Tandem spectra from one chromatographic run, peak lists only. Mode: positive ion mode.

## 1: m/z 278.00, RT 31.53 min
278.07[100] | 276.07[29] | 276.34[25] | 278.27[17]

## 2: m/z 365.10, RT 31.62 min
365.31[100] | 363.13[83]

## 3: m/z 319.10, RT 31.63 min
319.11[100] | 317.20[31]

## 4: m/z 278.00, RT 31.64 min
278.08[100] | 276.12[59] | 276.42[10] | 278.23[7]

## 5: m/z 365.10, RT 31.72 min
365.30[100] | 363.20[44]

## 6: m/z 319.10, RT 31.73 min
319.00[100] | 317.18[19]

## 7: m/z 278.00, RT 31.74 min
276.11[100] | 278.09[55] | 278.31[17]

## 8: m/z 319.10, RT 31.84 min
319.02[100]

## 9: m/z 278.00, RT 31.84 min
276.10[100] | 278.12[81] | 278.34[19]

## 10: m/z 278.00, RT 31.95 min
278.18[100] | 277.93[60] | 276.33[28] | 276.09[23]

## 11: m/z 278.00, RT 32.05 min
276.16[100] | 278.24[85] | 277.92[58] | 276.36[12]

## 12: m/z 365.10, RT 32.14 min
365.19[100] | 363.18[45] | 364.75[40]

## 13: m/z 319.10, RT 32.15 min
319.16[100] | 317.20[2]

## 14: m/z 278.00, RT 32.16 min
278.14[100] | 276.17[74]

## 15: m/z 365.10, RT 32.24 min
365.16[100] | 363.18[29] | 362.05[9]

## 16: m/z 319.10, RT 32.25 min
319.12[100] | 317.20[1]

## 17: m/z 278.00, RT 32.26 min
278.10[100] | 276.18[39]

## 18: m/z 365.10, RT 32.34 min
365.14[100] | 362.05[21] | 363.12[20] | 363.33[4]

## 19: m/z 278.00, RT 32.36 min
276.18[100] | 278.07[96] | 275.87[11]

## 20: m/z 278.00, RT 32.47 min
278.19[100] | 276.18[71] | 277.68[24] | 275.87[10]

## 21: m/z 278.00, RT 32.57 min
276.21[100] | 278.19[75] | 277.90[55]

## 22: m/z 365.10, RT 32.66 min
363.17[100] | 365.24[85]

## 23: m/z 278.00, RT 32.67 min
276.19[100] | 277.89[28] | 278.09[24] | 278.29[21]

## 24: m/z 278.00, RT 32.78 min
278.03[100] | 278.30[43] | 276.18[36]

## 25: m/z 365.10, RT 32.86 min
365.26[100] | 363.20[48] | 364.83[21]

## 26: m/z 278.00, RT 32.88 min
278.01[100] | 275.93[28] | 278.32[20] | 276.28[5]

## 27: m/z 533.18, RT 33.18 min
255.01[100] | 311.21[78] | 497.18[70] | 271.08[69] | 197.08[50] | 403.22[45] | 385.19[44] | 515.33[43] | 313.14[36] | 373.11[34] | 237.16[34] | 328.25[33] | 499.22[32] | 223.07[31]

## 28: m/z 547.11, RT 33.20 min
529.21[100] | 283.13[59] | 311.17[52] | 267.08[50] | 253.15[49] | 355.15[49] | 255.19[45] | 305.05[45] | 513.24[42] | 459.17[41] | 343.22[41] | 273.16[39] | 307.01[38] | 538.95[36]

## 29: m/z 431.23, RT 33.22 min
271.01[100] | 357.15[100] | 209.09[95] | 283.06[93] | 413.27[78] | 395.22[62] | 211.09[52] | 197.04[31] | 339.20[31] | 311.09[31] | 165.05[25] | 325.08[25] | 255.02[25] | 224.95[23]

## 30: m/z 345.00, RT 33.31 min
345.13[100] | 327.17[86] | 271.12[83] | 197.06[39] | 137.28[36] | 181.07[30] | 326.41[29] | 309.21[29] | 179.08[24] | 153.95[22] | 210.94[22] | 123.29[20] | 238.81[18] | 256.07[17]

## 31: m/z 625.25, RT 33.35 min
551.31[100] | 255.00[98] | 343.20[90] | 211.13[73] | 327.21[60] | 285.17[58] | 359.07[55] | 433.29[52] | 419.10[47] | 607.50[45] | 363.20[44] | 280.19[43] | 451.20[42] | 223.13[42]

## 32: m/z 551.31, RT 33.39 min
439.32[100] | 269.07[49] | 327.07[49] | 285.07[31] | 329.19[30] | 345.20[26] | 197.07[21] | 237.32[19] | 439.75[11] | 269.48[6] | 327.47[5] | 285.44[3]

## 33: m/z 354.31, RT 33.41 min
331.34[100] | 354.37[37] | 331.69[23] | 313.28[15] | 335.19[13] | 295.21[12] | 332.17[9] | 317.15[6] | 193.07[5] | 325.15[4] | 293.16[4] | 303.20[4] | 318.10[4] | 335.47[3]

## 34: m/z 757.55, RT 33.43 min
419.28[100] | 722.45[88] | 491.28[87] | 529.20[86] | 367.20[82] | 473.20[78] | 532.33[76] | 583.18[74] | 343.11[68] | 378.20[68] | 255.20[65] | 723.32[63] | 625.39[58] | 534.22[58]

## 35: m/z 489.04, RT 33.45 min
209.05[100] | 283.11[85] | 297.17[76] | 341.20[68] | 255.04[62] | 453.16[57] | 415.21[49] | 267.05[48] | 197.04[45] | 281.08[39] | 329.10[39] | 327.10[36] | 471.33[36] | 269.11[34]

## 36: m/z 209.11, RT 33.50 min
113.32[100] | 190.94[31] | 113.70[11]

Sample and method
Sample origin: Heteropterys umbellata
Instrument: Amazon SL (Bruker Daltonics amaZon series)
Preparation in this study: Dried plant material extracted with 80% ethanol. Phenomenex C18 Luna column (250x4.6 mm, 5 um), Bruker Amazon SL ion trap, ESI positive, MRM with diclofenac internal standard.
This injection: extract: 80% ethanol; method: LC-MS/MS MRM positive mode, ion trap; material: stem bark
Data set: Quantification and validation (MRM) of analysis - compounds isolated from Heteropterys umbellata (Malpighiaceae)
MassIVE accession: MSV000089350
